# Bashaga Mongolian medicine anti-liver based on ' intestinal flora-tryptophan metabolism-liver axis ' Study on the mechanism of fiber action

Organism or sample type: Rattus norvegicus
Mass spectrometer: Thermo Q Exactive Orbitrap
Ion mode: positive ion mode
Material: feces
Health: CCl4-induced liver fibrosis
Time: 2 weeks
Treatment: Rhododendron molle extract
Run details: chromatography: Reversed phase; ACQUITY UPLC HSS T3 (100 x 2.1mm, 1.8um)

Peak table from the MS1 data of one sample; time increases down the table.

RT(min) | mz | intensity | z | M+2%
7.26 | 185.1325 | 1.3e6 | - | -
7.26 | 665.4594 | 1.1e6 | - | -
7.26 | 849.5032 | 1.1e6 | - | -
7.26 | 421.3395 | 9.1e5 | - | -
7.26 | 663.4416 | 8.7e5 | - | -
7.26 | 501.3184 | 5.6e5 | - | -
7.26 | 128.0622 | 4.1e5 | - | -
7.26 | 191.1430 | 3.2e5 | - | -
7.26 | 517.3868 | 3.1e5 | - | -
7.29 | 432.7867 | 2.6e6 | - | -
7.29 | 600.3576 | 2.2e6 | 1 | -
7.29 | 488.2462 | 1.4e6 | - | -
7.29 | 405.3144 | 1.0e6 | - | -
7.29 | 529.2499 | 9.3e5 | - | -
7.29 | 544.3402 | 8.6e5 | - | -
7.29 | 219.1378 | 8.5e5 | - | -
7.29 | 396.3336 | 8.2e5 | - | -
7.29 | 670.3637 | 6.7e5 | - | -
7.29 | 483.3086 | 6.7e5 | - | -
7.29 | 547.3611 | 4.6e5 | - | -
7.29 | 132.0808 | 3.4e5 | - | -
7.29 | 477.3195 | 3.3e5 | - | -
7.33 | 342.3368 | 2.5e6 | - | -
7.33 | 892.5510 | 2.5e6 | 1 | -
7.33 | 239.1430 | 2.4e6 | 2 | -
7.33 | 331.2476 | 2.3e6 | 1 | -
7.33 | 516.2337 | 1.9e6 | - | -
7.33 | 395.3308 | 1.5e6 | - | -
7.33 | 865.5322 | 1.5e6 | 1 | -
7.33 | 284.3310 | 1.4e6 | - | -
7.33 | 236.6400 | 6.4e5 | - | -
7.33 | 213.1637 | 5.3e5 | - | -
7.33 | 449.2876 | 4.4e5 | - | -
7.33 | 499.3393 | 3.9e5 | - | -
7.33 | 328.3212 | 3.6e5 | - | -
7.36 | 263.1641 | 2.6e6 | - | -
7.36 | 503.3707 | 1.6e6 | 1 | -
7.36 | 513.3557 | 1.2e6 | 1 | -
7.36 | 485.3240 | 1.1e6 | 1 | -
7.36 | 445.3310 | 8.9e5 | - | -
7.36 | 391.3355 | 8.9e5 | - | -
7.36 | 445.3676 | 8.8e5 | - | -
7.36 | 471.3469 | 8.5e5 | - | -
7.36 | 233.1900 | 7.5e5 | - | -
7.36 | 443.3152 | 7.4e5 | - | -
7.36 | 414.3574 | 7.3e5 | - | -
7.36 | 472.2741 | 6.5e5 | - | -
7.36 | 256.1456 | 5.3e5 | - | -
7.36 | 374.3265 | 5.3e5 | - | -
7.36 | 302.3053 | 3.4e5 | - | -
7.36 | 832.4523 | 2.8e5 | - | -
7.36 | 247.2057 | 2.6e5 | - | -
7.36 | 531.3295 | 2.2e5 | - | -
7.40 | 293.2110 | 1.2e6 | - | -
7.40 | 437.3416 | 9.3e5 | - | -
7.40 | 498.3271 | 7.3e5 | - | -
7.40 | 413.3048 | 5.8e5 | - | -
7.40 | 170.0965 | 5.8e5 | - | -
7.40 | 302.1858 | 2.0e5 | - | -
7.43 | 441.3717 | 6.5e5 | - | -
7.43 | 273.2576 | 5.7e5 | - | -
7.43 | 102.5096 | 4.5e5 | - | -
7.43 | 190.9794 | 3.2e5 | - | -
7.43 | 112.5198 | 2.9e5 | - | -
7.43 | 456.3554 | 2.5e5 | - | -
7.43 | 171.9930 | 2.0e5 | - | -
7.43 | 115.0159 | 1.9e5 | - | -
7.43 | 130.0082 | 1.7e5 | - | -
7.47 | 479.3131 | 2.5e6 | - | -
7.47 | 353.2663 | 2.1e6 | - | -
7.47 | 871.6051 | 1.4e6 | - | -
7.47 | 295.2632 | 1.2e6 | - | -
7.47 | 245.2262 | 8.4e5 | - | -
7.47 | 331.2842 | 6.6e5 | - | -
7.47 | 470.3627 | 5.6e5 | - | -
7.47 | 400.3623 | 5.5e5 | - | -
7.47 | 417.2971 | 4.2e5 | - | -
7.47 | 235.1330 | 3.6e5 | - | -
7.47 | 452.3730 | 3.5e5 | - | -
7.47 | 625.4650 | 3.3e5 | - | -
7.47 | 526.3019 | 2.1e5 | - | -
7.51 | 506.3843 | 1.5e6 | - | -
7.51 | 358.3680 | 1.3e6 | 1 | -
7.51 | 488.3735 | 1.2e6 | - | -
7.51 | 371.2950 | 1.2e6 | - | -
7.51 | 381.3151 | 1.1e6 | - | -
7.51 | 217.1589 | 7.3e5 | - | -
7.51 | 463.2820 | 6.0e5 | - | -
7.51 | 314.3054 | 4.8e5 | - | -
7.51 | 386.3262 | 3.7e5 | - | -
7.51 | 442.3031 | 3.0e5 | - | -
7.51 | 447.2729 | 2.2e5 | - | -
7.51 | 662.4475 | 2.1e5 | - | -
7.51 | 205.1224 | 2.0e5 | - | -
7.51 | 165.1275 | 1.8e5 | - | -
7.51 | 271.2056 | 1.7e5 | - | -
7.51 | 179.1432 | 1.7e5 | - | -
7.54 | 326.3781 | 1.9e6 | - | -
7.54 | 455.3156 | 1.5e6 | 1 | -
7.54 | 441.3007 | 4.3e5 | - | -
